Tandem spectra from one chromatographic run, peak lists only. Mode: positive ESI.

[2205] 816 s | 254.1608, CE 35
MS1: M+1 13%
194.1069 66
195.0646 100
212.1311 5
220.1600 5
237.0790 54

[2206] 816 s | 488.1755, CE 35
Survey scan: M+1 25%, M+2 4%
146.8972 3
165.0097 14
181.9682 100
460.1238 2
470.1248 5
478.5548 4

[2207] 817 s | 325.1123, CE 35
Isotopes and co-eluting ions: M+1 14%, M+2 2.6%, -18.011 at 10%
136.1404 8
215.1947 9
236.1545 14
247.9251 11
268.0965 19
269.2544 71
270.1917 15
272.1205 18
289.9711 100
308.2570 55

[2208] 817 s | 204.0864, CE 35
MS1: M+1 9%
95.9323 9
113.9483 35
125.9580 56
137.8969 18
143.9566 100
145.0161 66
155.9641 25
162.0032 9
167.9523 81
185.9877 64

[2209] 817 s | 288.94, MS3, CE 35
126.8836 11
170.9930 8
201.1746 12
203.0344 17
210.9290 10
222.8251 10
229.0853 14
243.1425 26
252.9958 25
271.0432 100

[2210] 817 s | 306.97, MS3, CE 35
112.9312 20
198.9552 27
228.9887 21
241.0263 44
243.1204 32
259.2063 32
261.4058 15
271.0912 100
279.0815 80
289.0519 77

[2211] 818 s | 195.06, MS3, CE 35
97.9185 10
124.9388 14
167.0453 100

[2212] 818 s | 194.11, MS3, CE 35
69.9431 3
97.0517 8
124.9440 7
166.0521 100
167.2303 2
176.1485 2
177.1446 6

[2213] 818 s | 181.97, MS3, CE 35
136.0559 21
165.0271 100

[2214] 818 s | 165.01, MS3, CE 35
119.0524 21
120.8383 3
122.9815 31
147.0455 100

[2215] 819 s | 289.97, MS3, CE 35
163.5526 48
166.1941 90
183.7293 98
191.9442 44
202.1245 78
225.0507 25
244.1843 56
253.2092 34
254.3405 24
271.9687 100

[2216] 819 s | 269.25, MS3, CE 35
149.3096 3
149.9534 3
212.2203 19
213.2372 100
214.1059 6
253.0936 13

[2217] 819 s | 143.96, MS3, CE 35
126.0143 100

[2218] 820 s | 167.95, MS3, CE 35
79.8547 4
95.9332 2
107.5947 5
108.9914 3
109.9828 43
121.8510 2
126.0016 100
127.0825 8
137.9365 20
150.0290 28

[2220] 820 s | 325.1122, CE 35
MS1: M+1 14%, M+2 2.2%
126.9509 6
144.9185 8
162.8615 14
228.9290 9
240.9119 8
258.8392 17
268.1876 8
270.9335 22
288.8707 100
307.0098 27

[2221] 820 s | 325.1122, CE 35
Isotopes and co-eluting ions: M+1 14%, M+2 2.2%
236.1685 24
241.8408 17
259.7852 21
268.2038 26
269.2292 100
270.2650 25
272.0702 31
289.7673 79
308.1331 87
317.6838 25

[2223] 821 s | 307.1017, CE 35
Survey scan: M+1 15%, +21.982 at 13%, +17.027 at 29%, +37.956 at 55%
164.1015 9
199.0401 11
219.1354 20
229.1465 16
243.0330 20
253.1729 10
261.1625 17
271.2021 20
279.1125 11
289.0186 100

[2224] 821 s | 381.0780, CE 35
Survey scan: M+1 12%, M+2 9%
195.0840 88
196.2128 11
219.0079 15
291.1238 6
320.3461 11
344.2372 24
362.2673 81
363.2392 100
364.1718 12
371.7620 13

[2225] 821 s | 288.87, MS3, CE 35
126.9719 13
203.0419 12
210.8843 14
222.8788 9
225.1425 10
229.0393 33
241.2503 12
243.0450 13
253.1688 32
271.1494 100

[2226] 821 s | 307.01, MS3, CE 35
199.1021 39
216.9716 15
224.9454 13
242.9560 15
247.0340 12
258.9723 28
271.0165 33
277.0129 22
279.0230 14
289.0737 100

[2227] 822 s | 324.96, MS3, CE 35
144.8826 100
163.1007 39
241.1177 58
270.7393 26
289.0279 30
306.8287 49

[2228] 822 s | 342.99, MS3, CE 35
325.0018 100

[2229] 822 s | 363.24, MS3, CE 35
194.0775 24
195.1283 43
196.0351 10
238.2126 15
277.6747 13
289.4528 12
303.3139 31
335.2388 85
335.9863 13
345.2500 100

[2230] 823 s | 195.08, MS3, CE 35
98.0270 2
125.1556 14
149.7989 7
167.1030 100

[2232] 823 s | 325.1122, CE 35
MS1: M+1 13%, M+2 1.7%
230.1053 5
254.0294 7
258.8642 12
259.8730 22
269.2775 40
270.0016 9
272.0926 12
284.2401 5
289.9768 100
308.0203 57

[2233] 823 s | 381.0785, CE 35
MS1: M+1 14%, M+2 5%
195.1800 89
196.1355 11
200.9554 12
320.1942 10
344.2415 20
345.3066 12
362.2406 73
363.2370 100
364.2663 14
371.9131 11

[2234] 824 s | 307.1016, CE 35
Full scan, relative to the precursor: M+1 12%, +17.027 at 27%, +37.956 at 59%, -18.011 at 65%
126.9417 7
144.8576 10
199.0981 10
219.1703 6
241.0159 9
242.9656 14
260.9925 13
271.2672 12
279.0956 9
288.9262 100

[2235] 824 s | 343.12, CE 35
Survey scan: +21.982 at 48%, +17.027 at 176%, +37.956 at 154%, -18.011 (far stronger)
165.9770 17
167.0480 10
212.1013 30
213.1635 42
230.0703 14
269.3040 10
297.3513 33
307.1021 14
312.6865 10
324.9787 100

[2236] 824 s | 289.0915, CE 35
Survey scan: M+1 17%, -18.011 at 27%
126.9490 12
144.8536 11
208.0999 14
210.9642 12
229.0854 14
241.0649 9
243.0692 11
253.0923 27
271.0399 100
280.0585 33

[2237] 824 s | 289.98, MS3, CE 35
117.1779 22
128.0116 77
183.2378 9
242.2465 51
244.0109 100
254.2672 27
272.1415 33

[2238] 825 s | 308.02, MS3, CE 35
108.8293 15
148.0780 13
183.9980 16
195.3483 16
212.1411 42
247.1885 35
248.0228 100
262.3022 13
271.5483 25
290.2048 38

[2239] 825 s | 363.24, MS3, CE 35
124.1644 9
194.8762 34
303.1660 43
305.0688 11
317.3198 15
327.2849 14
335.2671 100
345.2468 37
346.2793 36
354.4357 15

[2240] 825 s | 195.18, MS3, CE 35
122.0860 2
125.0976 28
167.1724 100

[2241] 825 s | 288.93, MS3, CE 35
145.1415 17
201.2367 16
215.1230 16
225.0988 23
235.2845 16
243.2160 81
247.1708 19
252.9887 27
261.1084 42
271.0979 100

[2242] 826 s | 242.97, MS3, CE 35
143.0495 13
224.8269 100

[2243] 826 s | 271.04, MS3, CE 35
145.1495 16
153.3166 13
163.0770 57
165.0796 68
193.1761 14
209.0875 21
211.0731 40
223.1151 54
225.0561 23
253.0197 100

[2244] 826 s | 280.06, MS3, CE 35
163.1108 12
248.1475 23
271.0841 100

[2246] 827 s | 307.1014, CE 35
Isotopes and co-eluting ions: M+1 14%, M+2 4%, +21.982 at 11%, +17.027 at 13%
217.0593 17
219.0976 20
228.9001 27
243.1562 15
247.0097 12
260.9963 21
271.1306 22
277.1007 20
279.1275 16
289.1436 100

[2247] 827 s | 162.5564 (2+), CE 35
96.9342 4
102.7728 4
114.9095 3
116.8754 100
120.9242 2
126.8954 8
134.8796 96
144.9675 86

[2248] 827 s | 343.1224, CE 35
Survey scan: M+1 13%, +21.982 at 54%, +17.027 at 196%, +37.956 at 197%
166.1102 13
167.0952 27
212.1853 25
213.0012 39
214.2216 15
283.3146 15
297.2752 37
315.3490 11
324.3339 41
325.2339 100

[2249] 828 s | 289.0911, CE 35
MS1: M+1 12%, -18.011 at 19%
126.8891 15
144.9180 12
199.0314 13
211.0092 18
225.0393 12
229.0541 21
243.0042 17
253.0488 39
270.9886 100
279.9682 27

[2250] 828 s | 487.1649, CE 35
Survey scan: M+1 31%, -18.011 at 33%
288.8790 4
324.9893 14
444.2912 9
444.9044 11
459.5464 19
460.5371 4
468.5636 25
469.4501 4
477.5080 100
478.4554 8

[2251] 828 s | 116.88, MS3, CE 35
68.8265 22
70.7357 25
72.9299 3
98.8932 100

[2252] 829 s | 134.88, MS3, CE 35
107.0294 100

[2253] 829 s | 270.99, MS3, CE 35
126.9092 9
190.1541 8
211.0734 15
225.2462 18
229.0782 9
235.1658 36
240.8823 10
243.2254 19
253.1023 100
262.0422 14

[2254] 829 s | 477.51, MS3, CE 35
234.3091 3
261.2391 36
440.9731 9
444.2430 41
445.0013 63
447.0358 5
459.3116 100
459.9547 30
461.6977 5
468.7863 81

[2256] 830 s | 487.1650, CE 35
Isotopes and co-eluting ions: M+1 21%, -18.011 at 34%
271.0356 7
288.8935 12
324.9726 100
433.1190 10
444.2734 10
444.9359 20
450.4969 10
451.2607 36
468.6534 25
469.4066 9

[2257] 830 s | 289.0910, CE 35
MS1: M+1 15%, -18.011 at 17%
126.9262 9
144.9535 15
198.9801 10
211.0679 11
223.0675 10
241.0847 9
243.1277 9
253.0157 23
271.0859 100
280.0781 18

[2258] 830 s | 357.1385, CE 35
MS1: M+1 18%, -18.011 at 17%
226.9415 18
267.2974 8
293.0446 8
297.2573 10
321.2261 15
339.1972 100
343.1958 7
347.2146 9
347.8904 14
348.7368 7

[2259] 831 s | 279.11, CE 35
164.9541 44
200.2263 8
204.8947 6
207.0642 6
219.0475 20
224.9572 32
231.1288 30
232.9848 5
243.0408 58
260.9359 100

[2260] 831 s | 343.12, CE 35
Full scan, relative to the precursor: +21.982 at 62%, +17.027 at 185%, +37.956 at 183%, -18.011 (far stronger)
180.8369 4
211.0707 10
272.1354 4
288.9138 10
289.7574 5
297.2621 11
315.2364 6
324.9453 100
325.9062 19
327.1335 8

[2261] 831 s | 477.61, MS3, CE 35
187.2033 20
261.1117 19
386.0299 13
411.4025 7
424.2748 11
444.4898 100
445.5060 10
459.2727 96
460.1342 46
468.4251 31

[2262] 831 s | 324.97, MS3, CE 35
96.9750 15
127.1077 22
144.8954 13
168.5630 15
192.1006 24
247.3111 19
258.0887 18
258.9380 55
288.7917 100
307.0108 77

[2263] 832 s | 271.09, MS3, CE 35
126.9068 28
162.8773 14
193.1847 19
211.0565 22
217.0328 13
223.1098 33
224.9420 19
229.1104 16
243.0497 54
253.0740 100

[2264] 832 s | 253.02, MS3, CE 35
113.1948 16
174.7831 35
177.1908 19
179.1959 67
193.2200 100
205.2729 23
206.8662 58
217.2015 15
225.0880 29
235.2067 67

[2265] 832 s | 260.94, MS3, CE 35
72.0350 62
183.9931 28
187.1482 40
190.8877 43
199.2186 50
205.2066 67
215.2592 56
217.1398 28
219.1045 20
243.2220 100

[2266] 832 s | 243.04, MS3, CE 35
165.2966 100
171.1006 63
174.9811 85
224.9504 99

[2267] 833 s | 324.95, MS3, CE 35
97.0263 27
182.9437 34
193.4423 40
199.2087 16
227.0834 23
261.2961 23
269.5430 100
283.0657 65
296.9648 77
307.2233 18

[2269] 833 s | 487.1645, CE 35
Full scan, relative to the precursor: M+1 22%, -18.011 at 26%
271.0430 7
289.0172 20
325.0239 100
444.4090 14
451.1227 17
459.2768 12
468.5245 28
469.3939 7
477.3421 77
478.1458 43

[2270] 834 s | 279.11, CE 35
127.0900 28
183.0849 40
193.0789 29
215.1086 71
219.0110 27
233.1897 51
235.2121 32
248.7966 80
251.0605 28
261.0421 100

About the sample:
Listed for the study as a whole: food metagenome, blank sample
Instrument: LTQ-FT (Thermo Fisher Scientific)
Sample: food: Lactic acid bacteria beverages; organism: food metagenome
Dataset: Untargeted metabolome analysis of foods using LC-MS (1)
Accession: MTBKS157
